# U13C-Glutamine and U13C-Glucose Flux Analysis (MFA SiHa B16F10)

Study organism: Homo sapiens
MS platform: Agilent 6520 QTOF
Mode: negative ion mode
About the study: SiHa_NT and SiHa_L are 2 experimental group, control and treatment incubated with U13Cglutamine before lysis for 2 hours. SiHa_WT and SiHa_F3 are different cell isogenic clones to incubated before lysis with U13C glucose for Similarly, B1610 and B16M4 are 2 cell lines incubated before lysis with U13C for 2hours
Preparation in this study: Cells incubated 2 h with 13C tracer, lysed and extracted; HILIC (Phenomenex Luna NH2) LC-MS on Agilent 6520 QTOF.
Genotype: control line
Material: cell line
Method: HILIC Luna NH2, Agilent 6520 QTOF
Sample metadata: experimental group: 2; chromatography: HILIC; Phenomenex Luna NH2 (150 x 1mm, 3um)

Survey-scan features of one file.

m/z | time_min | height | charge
940.001 | 33.91 | 3.6e3 | -
1030.013 | 33.91 | 3.6e3 | -
605.998 | 33.91 | 2.6e3 | -
727.987 | 33.91 | 1.2e3 | -
284.265 | 33.93 | 2.0e3 | -
262.070 | 33.93 | 1.5e3 | -
727.996 | 33.93 | 1.1e3 | -
253.018 | 33.96 | 1.9e3 | -
442.133 | 33.98 | 1.2e3 | -
192.068 | 34.03 | 1.2e3 | -
312.904 | 34.03 | 1.1e3 | 1
257.923 | 34.08 | 1.1e3 | -
177.039 | 34.11 | 1.7e3 | -
443.130 | 34.16 | 1.4e3 | -
409.240 | 34.20 | 1.0e3 | -
249.026 | 34.26 | 1.8e3 | -
209.071 | 34.26 | 1.1e3 | -
327.027 | 34.33 | 1.2e3 | -
209.068 | 34.33 | 1.1e3 | -
270.879 | 34.38 | 1.0e3 | -
249.032 | 34.40 | 2.0e3 | -
326.031 | 34.41 | 1.5e3 | -
233.046 | 34.43 | 2.0e3 | -
177.042 | 34.43 | 1.7e3 | -
352.858 | 34.55 | 1.1e3 | -
266.151 | 34.61 | 1.2e3 | -
465.160 | 34.66 | 1.5e3 | -
211.077 | 34.76 | 1.9e3 | -
192.069 | 34.76 | 1.5e3 | -
253.017 | 34.93 | 1.9e3 | -
